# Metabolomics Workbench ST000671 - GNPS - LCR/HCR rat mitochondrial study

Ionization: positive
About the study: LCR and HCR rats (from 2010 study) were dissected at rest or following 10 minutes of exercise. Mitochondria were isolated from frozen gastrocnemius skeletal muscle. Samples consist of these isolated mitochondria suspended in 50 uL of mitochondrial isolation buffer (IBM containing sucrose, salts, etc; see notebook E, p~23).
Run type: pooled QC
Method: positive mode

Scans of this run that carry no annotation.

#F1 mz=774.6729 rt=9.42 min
88.076|1.1
88.114|15.2
184.074|4.2
185.073|0.8
715.440|3.0
756.551|0.8
774.674|100.0

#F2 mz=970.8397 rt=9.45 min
100.114|3.0
184.073|3.6
621.295|4.4
686.568|1.6
845.548|5.1
863.590|1.4
875.595|4.3
905.660|2.5
935.676|1.5
970.845|100.0

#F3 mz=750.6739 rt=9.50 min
88.113|40.7
451.382|3.1
453.395|2.8
477.394|5.7
479.410|2.2
549.486|17.8
563.506|3.1
577.506|1.6
715.651|4.4
750.666|100.0

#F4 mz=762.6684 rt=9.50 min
100.113|7.8
184.073|32.6
185.078|2.9
186.081|6.4
489.402|5.7
495.435|4.2
523.467|3.2
551.512|6.6
577.522|13.5
762.669|100.0

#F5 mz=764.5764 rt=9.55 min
465.395|31.1
467.410|100.0
491.409|63.2
493.424|17.6
519.443|57.0
521.457|7.5
547.471|69.7
549.489|8.1
575.502|70.6
603.535|7.5

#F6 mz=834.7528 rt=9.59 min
88.114|7.1
184.072|7.6
523.475|19.9
549.491|8.0
551.492|4.9
575.507|14.5
577.516|6.5
603.528|7.5
651.570|7.1
834.743|100.0

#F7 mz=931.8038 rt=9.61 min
59.062|3.0
88.114|0.8
601.531|1.4
605.541|2.7
820.524|0.8
834.535|1.7
846.675|13.1
871.630|17.2
871.710|1.7
931.797|100.0

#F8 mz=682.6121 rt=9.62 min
147.115|11.0
279.230|6.8
297.247|17.4
369.349|100.0
383.331|5.9
665.448|7.8
665.466|10.4
665.499|7.8
665.583|13.0
682.606|57.5

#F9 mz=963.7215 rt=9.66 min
88.074|5.7
88.112|39.8
88.122|5.7
291.229|100.0
655.499|64.7
821.664|84.0

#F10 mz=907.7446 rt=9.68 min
59.064|3.0
184.074|1.3
587.493|2.4
623.484|2.4
822.630|8.3
822.645|1.4
822.682|41.7
825.686|2.8
847.680|4.2
907.752|100.0

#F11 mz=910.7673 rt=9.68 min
88.113|0.5
203.176|1.5
313.268|3.8
589.497|3.9
599.504|33.8
599.553|5.9
625.508|6.7
893.728|8.0
910.759|100.0

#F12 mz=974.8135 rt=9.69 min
100.113|3.8
974.819|100.0

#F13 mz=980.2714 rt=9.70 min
207.037|4.7
281.042|7.7
281.049|3.6
355.070|15.0
429.088|25.0
503.109|14.6
963.703|11.8
963.741|11.2
963.778|5.0
980.263|100.0

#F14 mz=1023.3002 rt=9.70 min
1022.318|4.7
1022.769|32.8
1022.812|28.1
1022.881|14.1
1023.281|15.6
1023.308|100.0
1023.598|18.8

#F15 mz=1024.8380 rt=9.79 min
100.112|8.3
184.075|12.5
1024.835|100.0

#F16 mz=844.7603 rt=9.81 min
522.458|21.4
523.463|13.1
545.453|23.4
547.471|100.0
549.495|15.6
571.466|17.2
573.489|51.7
599.500|56.5
601.518|10.9
827.710|49.5

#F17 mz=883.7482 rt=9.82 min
59.068|1.9
573.503|4.1
598.508|5.4
603.505|4.2
605.511|1.8
623.497|2.4
798.655|17.2
798.698|6.9
810.635|2.8
883.744|100.0

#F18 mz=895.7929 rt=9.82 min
261.221|3.7
595.468|3.1
596.475|4.8
597.487|55.1
598.491|100.0
599.505|32.9
600.506|60.8
602.526|2.8
860.718|7.2
878.734|63.0

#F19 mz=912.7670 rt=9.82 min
88.113|2.6
575.506|6.1
577.525|9.1
597.490|3.0
600.515|3.0
601.519|35.0
603.535|36.1
625.528|6.2
895.750|8.8
912.775|100.0

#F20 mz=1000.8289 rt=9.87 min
100.112|4.3
597.480|1.8
899.646|2.7
915.671|2.2
1000.831|100.0

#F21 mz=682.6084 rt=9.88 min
161.133|4.9
257.227|24.7
367.327|48.0
369.353|100.0
385.345|30.3
665.436|99.4
682.600|95.7

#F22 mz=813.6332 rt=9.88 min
184.074|15.9
813.640|100.0

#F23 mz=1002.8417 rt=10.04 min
100.113|6.0
325.219|1.3
600.523|0.8
660.461|0.9
917.662|2.1
917.699|3.1
942.661|1.5
1002.849|100.0

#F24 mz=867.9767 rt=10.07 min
88.114|100.0
89.116|19.9
102.129|4.8
550.471|22.3
551.500|5.6
580.527|34.3
794.748|26.8
799.692|6.7
864.714|14.0

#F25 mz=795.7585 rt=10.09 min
495.440|34.8
496.445|74.1
521.457|49.3
522.460|100.0
523.470|17.6
524.475|32.1
549.488|24.4
550.492|54.5
577.519|21.6
578.522|59.3

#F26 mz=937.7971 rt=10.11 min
59.063|3.6
497.459|0.9
547.474|1.3
590.510|2.9
604.524|1.3
852.717|32.5
877.627|1.6
877.713|5.8
879.766|2.4
937.799|100.0

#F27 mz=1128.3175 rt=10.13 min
221.086|3.0
281.048|6.0
341.016|4.8
355.069|12.8
429.087|14.9
503.101|4.7
577.121|2.4
651.145|4.3
1111.282|2.8
1128.313|100.0

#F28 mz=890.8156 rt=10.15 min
88.114|15.1
575.500|2.1
577.515|11.8
579.535|9.3
603.522|1.7
603.544|1.5
617.512|3.2
873.741|1.1
873.760|3.6
890.812|100.0

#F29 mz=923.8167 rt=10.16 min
575.503|34.4
576.506|53.6
601.518|57.2
602.523|100.0
624.507|35.0
625.520|34.7
626.523|74.0
649.519|22.8
650.523|55.1
906.762|95.1

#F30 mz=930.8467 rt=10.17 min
60.083|0.7
88.114|0.6
100.113|3.0
101.117|0.7
102.129|22.2
648.500|0.8
913.716|1.4
927.827|0.6
930.843|100.0
